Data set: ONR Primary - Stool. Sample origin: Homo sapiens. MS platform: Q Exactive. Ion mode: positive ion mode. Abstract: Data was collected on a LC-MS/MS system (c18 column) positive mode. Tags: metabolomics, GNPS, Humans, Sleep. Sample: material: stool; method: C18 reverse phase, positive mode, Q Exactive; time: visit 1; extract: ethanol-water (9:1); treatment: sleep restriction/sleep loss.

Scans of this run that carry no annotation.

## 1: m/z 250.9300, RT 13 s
strong (>30%): 232.924 198.112 194.943 72.081
medium (5-30%): 222.939 216.124 215.139 204.931 176.934 84.960

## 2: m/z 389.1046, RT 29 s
strong (>30%): 389.104
medium (5-30%): 329.085
weak (<5%): 270.963 70.065

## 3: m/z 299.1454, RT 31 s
strong (>30%): 299.149
weak (<5%): 281.149 256.314 253.155 181.098

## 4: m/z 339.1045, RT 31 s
strong (>30%): 339.105
medium (5-30%): 97.001 77.907 70.065
weak (<5%): 51.058

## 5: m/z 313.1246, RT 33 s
strong (>30%): 313.125
medium (5-30%): 278.103 151.038
weak (<5%): 196.144 160.908 124.076 72.100 60.030 59.016 55.055

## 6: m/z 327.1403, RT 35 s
strong (>30%): 327.142
medium (5-30%): 165.104

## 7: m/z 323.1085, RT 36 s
strong (>30%): 323.111
medium (5-30%): 306.047 295.814 280.205

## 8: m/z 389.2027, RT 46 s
strong (>30%): 389.205
medium (5-30%): 219.159
weak (<5%): 386.171 167.030

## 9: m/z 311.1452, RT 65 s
strong (>30%): 311.147
medium (5-30%): 111.055
weak (<5%): 204.001 128.087 75.997

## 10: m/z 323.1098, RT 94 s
strong (>30%): 323.110
medium (5-30%): 305.135
weak (<5%): 65.008

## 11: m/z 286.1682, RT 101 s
strong (>30%): 286.170
medium (5-30%): 267.157

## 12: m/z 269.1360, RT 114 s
strong (>30%): 269.136
medium (5-30%): 251.125 125.060
weak (<5%): 237.299 209.117 68.896

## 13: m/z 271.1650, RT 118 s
strong (>30%): 271.167
weak (<5%): 238.759 211.075 165.070 144.101 139.039 136.076 99.044 94.065

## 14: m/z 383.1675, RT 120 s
strong (>30%): 383.165
medium (5-30%): 97.028 85.028
weak (<5%): 353.745 302.303 279.086 277.077 209.208 143.070

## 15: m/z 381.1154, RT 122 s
strong (>30%): 381.113
medium (5-30%): 293.212 213.817
weak (<5%): 228.900 151.062

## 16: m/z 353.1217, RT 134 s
strong (>30%): 353.120
medium (5-30%): 321.400 293.058 123.125 99.044

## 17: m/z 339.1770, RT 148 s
strong (>30%): 339.178
weak (<5%): 321.166 321.130 281.098 277.176 249.146 166.017 123.081 109.065 70.065

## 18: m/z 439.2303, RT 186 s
strong (>30%): 439.234
medium (5-30%): 421.176
weak (<5%): 225.111 223.095 181.084 181.049 167.070 123.081 99.045 95.049

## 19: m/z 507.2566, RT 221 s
strong (>30%): 507.250
medium (5-30%): 135.081 125.096 119.085 109.065 107.086 99.044 95.086 95.049 93.070

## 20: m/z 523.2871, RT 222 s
strong (>30%): 523.290
medium (5-30%): 181.049 155.107 151.039 149.096 145.101 125.096 109.065 107.086 99.044

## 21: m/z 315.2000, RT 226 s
strong (>30%): 315.196 283.096 187.112 173.096 171.117 135.081 121.065 119.085 109.065 99.044

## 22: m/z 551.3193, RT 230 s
strong (>30%): 551.312
medium (5-30%): 149.097 137.059 125.096 109.065 107.085 99.044 97.065 93.070 71.050

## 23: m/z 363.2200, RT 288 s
strong (>30%): 363.215 289.179 191.107 133.101 125.096 109.065 107.085 99.044 95.085 93.070

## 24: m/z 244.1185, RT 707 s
strong (>30%): 226.213 203.129 203.092 202.134 202.110 201.113 186.102 163.098 162.102

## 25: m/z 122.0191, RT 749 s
strong (>30%): 122.019 72.937
medium (5-30%): 116.966 97.008 90.948
weak (<5%): 113.964 104.008 99.003 80.945 78.997
